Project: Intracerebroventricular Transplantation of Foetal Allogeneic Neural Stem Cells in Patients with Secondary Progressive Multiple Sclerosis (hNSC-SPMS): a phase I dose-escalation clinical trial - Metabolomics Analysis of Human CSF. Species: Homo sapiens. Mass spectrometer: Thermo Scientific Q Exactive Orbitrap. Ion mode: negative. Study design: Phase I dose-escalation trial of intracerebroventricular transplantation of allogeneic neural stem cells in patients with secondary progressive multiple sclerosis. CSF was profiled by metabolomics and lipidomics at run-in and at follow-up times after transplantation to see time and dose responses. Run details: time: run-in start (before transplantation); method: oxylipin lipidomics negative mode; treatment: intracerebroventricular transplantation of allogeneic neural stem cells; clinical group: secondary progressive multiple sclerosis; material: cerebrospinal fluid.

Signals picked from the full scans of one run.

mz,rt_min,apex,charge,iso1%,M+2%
239.444,5.83,3.2e4,-,-,-
625.148,5.83,2.2e5,1,51,46
579.070,5.83,1.9e5,1,55,26
655.067,5.83,1.0e5,1,64,34
283.086,5.83,6.6e4,-,-,-
565.016,5.83,4.8e4,1,57,-
221.104,5.84,2.6e4,-,-,-
227.103,5.85,2.5e4,-,-,-
654.086,5.85,1.9e5,-,-,-
735.063,5.85,4.6e4,-,-,-
653.086,5.86,2.5e5,-,-,-
657.158,5.86,2.2e5,1,40,14
713.055,5.86,4.1e4,-,-,-
656.089,5.86,4.7e4,-,-,-
727.108,5.86,2.8e4,-,-,-
160.014,5.86,2.3e4,-,-,-
152.053,5.87,2.2e4,-,-,-
144.065,5.88,2.7e4,-,-,-
179.101,5.88,1.9e4,-,-,-
779.116,5.88,1.2e5,1,77,88
283.264,5.89,1.0e5,-,-,-
655.087,5.89,9.7e4,-,-,-
773.206,5.89,5.1e4,-,-,-
766.209,5.89,3.9e4,-,-,-
719.149,5.89,1.5e5,1,60,75
752.194,5.89,8.2e4,1,64,-
767.208,5.89,3.9e4,-,-,-
129.032,5.89,3.4e4,-,-,-
200.057,5.89,2.5e4,-,-,-
120.027,5.89,2.4e4,-,-,-
205.061,5.89,2.3e4,-,-,-
417.071,5.89,2.3e4,-,-,-
141.029,5.89,2.2e4,-,-,-
563.129,5.90,5.1e4,-,-,-
151.061,5.90,2.9e4,-,-,-
243.088,5.90,2.1e4,-,-,-
228.077,5.90,2.0e4,-,-,-
568.089,5.91,1.0e5,-,-,-
569.086,5.91,7.0e4,1,43,-
774.206,5.91,3.1e4,-,-,-
768.190,5.91,2.7e4,-,-,-
126.018,5.91,2.1e4,-,-,-
594.630,5.91,4.1e4,-,-,-
238.119,5.91,2.6e4,-,-,-
669.142,5.91,2.6e4,-,-,-
223.375,5.92,3.2e4,-,-,-
165.261,5.92,3.2e4,-,-,-
122.011,5.92,2.3e4,-,-,-
159.040,5.93,2.4e4,-,-,-
449.312,5.94,2.7e4,-,-,-
214.062,5.94,2.0e4,-,-,-
767.532,5.95,3.5e4,-,-,-
491.359,5.96,5.7e4,-,-,-
225.007,5.96,2.2e4,-,-,-
226.073,5.97,2.1e4,-,-,-
150.074,5.97,2.1e4,-,-,-
795.563,5.98,5.1e4,-,-,-
781.548,5.98,3.9e4,-,-,-
182.035,5.98,2.7e4,-,-,-
175.070,5.98,2.1e4,-,-,-
769.548,5.99,3.7e4,-,-,-
202.108,5.99,1.9e4,-,-,-
220.072,5.99,2.3e4,-,-,-
120.027,5.99,2.3e4,-,-,-
200.046,5.99,2.2e4,-,-,-
189.041,5.99,2.2e4,-,-,-
224.103,5.99,2.1e4,-,-,-
170.118,6.00,2.6e4,-,-,-
174.041,6.00,2.3e4,-,-,-
112.075,6.00,2.0e4,-,-,-
497.093,6.01,3.2e4,-,-,-
143.048,6.01,2.1e4,-,-,-
227.103,6.01,2.2e4,-,-,-
294.146,6.03,2.5e4,-,-,-
155.090,6.03,2.3e4,-,-,-
253.119,6.03,2.0e4,-,-,-
159.040,6.03,2.8e4,-,-,-
200.093,6.03,2.3e4,-,-,-
297.153,6.03,2.1e4,-,-,-
233.129,6.03,2.0e4,-,-,-
159.019,6.06,2.4e4,-,-,-
254.104,6.06,2.2e4,-,-,-
202.073,6.06,2.2e4,-,-,-
171.043,6.06,2.0e4,-,-,-
223.073,6.06,2.0e4,-,-,-
141.055,6.07,2.3e4,-,-,-
191.057,6.07,2.2e4,-,-,-
119.043,6.08,2.4e4,-,-,-
224.103,6.08,2.3e4,-,-,-
127.039,6.08,2.5e4,-,-,-
196.051,6.08,2.0e4,-,-,-
129.032,6.10,5.8e4,-,-,-
160.062,6.10,2.4e4,-,-,-
196.072,6.10,2.5e4,-,-,-
189.041,6.10,2.3e4,-,-,-
142.015,6.10,2.2e4,-,-,-
214.062,6.11,2.4e4,-,-,-
213.124,6.11,2.2e4,-,-,-
120.027,6.11,2.2e4,-,-,-
148.058,6.11,2.1e4,-,-,-
210.113,6.12,3.2e4,-,-,-
251.140,6.12,3.1e4,-,-,-
252.135,6.12,2.4e4,-,-,-
189.085,6.12,2.0e4,-,-,-
114.074,6.12,2.8e4,-,-,-
170.118,6.12,2.5e4,-,-,-
256.130,6.12,2.3e4,-,-,-
267.135,6.12,2.1e4,-,-,-
226.119,6.13,2.6e4,-,-,-
126.018,6.13,2.6e4,-,-,-
219.077,6.13,2.5e4,-,-,-
272.150,6.13,2.3e4,-,-,-
287.151,6.13,2.2e4,-,-,-
223.375,6.13,1.9e4,-,-,-
172.038,6.14,2.0e4,-,-,-
202.108,6.15,2.0e4,-,-,-
200.046,6.15,2.6e4,-,-,-
159.019,6.15,2.2e4,-,-,-
186.041,6.15,2.2e4,-,-,-
128.012,6.15,2.1e4,-,-,-
184.087,6.18,2.2e4,-,-,-
201.066,6.19,2.5e4,-,-,-
258.125,6.19,2.0e4,-,-,-
212.103,6.19,1.9e4,-,-,-
618.477,6.20,6.3e4,-,-,-
159.040,6.20,2.6e4,-,-,-
253.119,6.20,2.4e4,-,-,-
278.151,6.20,2.3e4,-,-,-
132.032,6.20,2.0e4,-,-,-
229.073,6.21,2.4e4,-,-,-
202.108,6.21,2.0e4,-,-,-
202.073,6.22,2.3e4,-,-,-
239.093,6.23,2.9e4,-,-,-
258.135,6.23,2.0e4,-,-,-
189.085,6.23,1.9e4,-,-,-
225.160,6.24,2.8e4,-,-,-
170.118,6.24,2.6e4,-,-,-
208.097,6.24,2.4e4,-,-,-
122.011,6.25,2.8e4,-,-,-
136.076,6.25,1.9e4,-,-,-
391.073,6.26,2.1e4,-,-,-
191.101,6.26,2.0e4,-,-,-
224.103,6.26,2.4e4,-,-,-
108.008,6.26,2.2e4,-,-,-
233.129,6.26,2.2e4,-,-,-
156.019,6.27,2.4e4,-,-,-
219.077,6.27,2.4e4,-,-,-
223.120,6.28,2.9e4,-,-,-
198.041,6.28,2.5e4,-,-,-
114.074,6.28,2.2e4,-,-,-
187.941,6.28,2.0e4,-,-,-
193.072,6.28,2.3e4,-,-,-
435.082,6.30,2.2e4,-,-,-
112.075,6.31,2.6e4,-,-,-
208.097,6.31,2.2e4,-,-,-
145.058,6.32,2.5e4,-,-,-
248.104,6.33,2.6e4,-,-,-
171.043,6.33,2.4e4,-,-,-
214.109,6.33,2.0e4,-,-,-
165.020,6.33,1.9e4,-,-,-
229.073,6.34,2.5e4,-,-,-
213.124,6.35,2.5e4,-,-,-
115.919,6.35,2.4e4,-,-,-
220.072,6.35,2.4e4,-,-,-
235.145,6.35,2.3e4,-,-,-
263.140,6.35,2.0e4,-,-,-
231.113,6.36,2.0e4,-,-,-
272.151,6.37,2.3e4,-,-,-
224.129,6.37,3.3e4,-,-,-
258.125,6.37,2.2e4,-,-,-
223.073,6.37,2.0e4,-,-,-
169.039,6.37,1.9e4,-,-,-
447.064,6.38,2.4e4,-,-,-
161.054,6.38,2.1e4,-,-,-
128.012,6.39,2.3e4,-,-,-
224.093,6.39,2.6e4,-,-,-
145.058,6.41,2.5e4,-,-,-
256.130,6.41,2.4e4,-,-,-
190.081,6.41,2.1e4,-,-,-
205.061,6.41,2.5e4,-,-,-
117.008,6.41,2.4e4,-,-,-
186.041,6.42,2.6e4,-,-,-
190.086,6.42,2.1e4,-,-,-
189.085,6.42,2.0e4,-,-,-
214.108,6.43,2.2e4,-,-,-
115.014,6.44,3.0e4,-,-,-
228.077,6.44,2.7e4,-,-,-
155.090,6.45,2.7e4,-,-,-
226.119,6.45,2.2e4,-,-,-
233.129,6.45,2.2e4,-,-,-
248.104,6.46,2.5e4,-,-,-
224.103,6.46,2.5e4,-,-,-
511.233,6.46,2.5e4,-,-,-
209.083,6.46,2.5e4,-,-,-
225.088,6.46,2.0e4,-,-,-
148.058,6.48,2.3e4,-,-,-
256.130,6.49,2.1e4,-,-,-
159.040,6.50,2.5e4,-,-,-
287.151,6.50,2.5e4,-,-,-
189.085,6.50,2.4e4,-,-,-
265.156,6.50,3.0e4,-,-,-
114.074,6.51,2.0e4,-,-,-
120.027,6.52,3.0e4,-,-,-
132.032,6.52,2.4e4,-,-,-
447.082,6.52,2.2e4,-,-,-
193.051,6.52,2.1e4,-,-,-
176.071,6.53,2.7e4,-,-,-
214.062,6.53,2.7e4,-,-,-
128.012,6.53,2.4e4,-,-,-
146.046,6.53,2.4e4,-,-,-
196.072,6.53,2.3e4,-,-,-
122.011,6.53,2.2e4,-,-,-
196.051,6.54,2.3e4,-,-,-
222.078,6.54,2.3e4,-,-,-
192.085,6.54,2.0e4,-,-,-
258.125,6.54,2.3e4,-,-,-
672.100,6.54,2.1e4,-,-,-
231.113,6.55,2.5e4,-,-,-
209.083,6.55,2.0e4,-,-,-
171.043,6.56,2.5e4,-,-,-
127.039,6.56,2.4e4,-,-,-
219.077,6.56,2.4e4,-,-,-
266.151,6.57,2.4e4,-,-,-
220.072,6.57,2.3e4,-,-,-
258.135,6.57,2.1e4,-,-,-
166.069,6.58,2.1e4,-,-,-
163.070,6.59,2.6e4,-,-,-
223.073,6.59,2.2e4,-,-,-
287.151,6.59,2.1e4,-,-,-
226.119,6.59,2.1e4,-,-,-
161.054,6.60,2.4e4,-,-,-
115.014,6.61,2.4e4,-,-,-
265.148,6.61,2.3e4,-,-,-
189.085,6.61,2.1e4,-,-,-
170.118,6.63,2.8e4,-,-,-
225.160,6.63,2.6e4,-,-,-
256.130,6.63,2.2e4,-,-,-
245.983,6.63,2.2e4,-,-,-
162.019,6.63,2.0e4,-,-,-
235.145,6.63,2.0e4,-,-,-
212.103,6.64,2.3e4,-,-,-
192.085,6.64,2.1e4,-,-,-
278.151,6.64,2.0e4,-,-,-
213.124,6.65,2.3e4,-,-,-
214.108,6.65,2.1e4,-,-,-
228.077,6.66,2.6e4,-,-,-
219.077,6.66,2.3e4,-,-,-
220.072,6.67,2.1e4,-,-,-
186.041,6.67,2.3e4,-,-,-
567.089,6.67,2.1e4,-,-,-
108.008,6.68,2.2e4,-,-,-
136.076,6.69,2.0e4,-,-,-
191.101,6.69,2.1e4,-,-,-
252.135,6.69,2.0e4,-,-,-
223.073,6.70,2.0e4,-,-,-
196.051,6.71,2.5e4,-,-,-
231.113,6.71,2.4e4,-,-,-
215.082,6.71,2.1e4,-,-,-
114.074,6.71,2.0e4,-,-,-
258.135,6.71,2.0e4,-,-,-
159.019,6.71,2.6e4,-,-,-
126.018,6.71,2.4e4,-,-,-
222.078,6.72,2.5e4,-,-,-
189.041,6.72,2.2e4,-,-,-
267.135,6.72,2.1e4,-,-,-
214.108,6.73,2.0e4,-,-,-
128.012,6.73,2.5e4,-,-,-
225.088,6.73,2.3e4,-,-,-
228.077,6.74,1.9e4,-,-,-
146.046,6.75,2.5e4,-,-,-
212.103,6.75,2.0e4,-,-,-
202.108,6.75,2.2e4,-,-,-
215.057,6.76,2.3e4,-,-,-
262.120,6.77,2.1e4,-,-,-
224.103,6.78,2.4e4,-,-,-
148.058,6.79,2.3e4,-,-,-
156.019,6.80,2.4e4,-,-,-
258.135,6.80,2.4e4,-,-,-
226.119,6.80,2.8e4,-,-,-
193.072,6.80,2.3e4,-,-,-
189.085,6.80,2.2e4,-,-,-
267.135,6.80,2.1e4,-,-,-
119.043,6.81,2.5e4,-,-,-
256.130,6.81,2.1e4,-,-,-
223.073,6.81,2.0e4,-,-,-
225.160,6.82,2.6e4,-,-,-
252.135,6.82,2.4e4,-,-,-
287.151,6.82,2.1e4,-,-,-
160.062,6.83,2.5e4,-,-,-
263.140,6.83,2.1e4,-,-,-
215.082,6.84,1.9e4,-,-,-
169.015,6.85,1.9e4,-,-,-
233.093,6.86,2.1e4,-,-,-
160.062,6.88,2.4e4,-,-,-
235.145,6.88,2.0e4,-,-,-
248.104,6.89,2.3e4,-,-,-
231.113,6.89,2.1e4,-,-,-
511.234,6.89,2.0e4,-,-,-
136.076,6.90,2.5e4,-,-,-
224.103,6.90,2.4e4,-,-,-
120.008,6.90,2.2e4,-,-,-
287.151,6.90,2.0e4,-,-,-
215.057,6.90,2.0e4,-,-,-
226.098,6.91,2.1e4,-,-,-
127.039,6.91,2.1e4,-,-,-
196.051,6.92,2.5e4,-,-,-
214.062,6.92,2.4e4,-,-,-
117.008,6.93,2.2e4,-,-,-
271.120,6.94,2.3e4,-,-,-
201.103,6.94,2.2e4,-,-,-
108.008,6.94,2.2e4,-,-,-
239.103,6.94,2.3e4,-,-,-
189.085,6.95,2.3e4,-,-,-
202.108,6.95,2.2e4,-,-,-
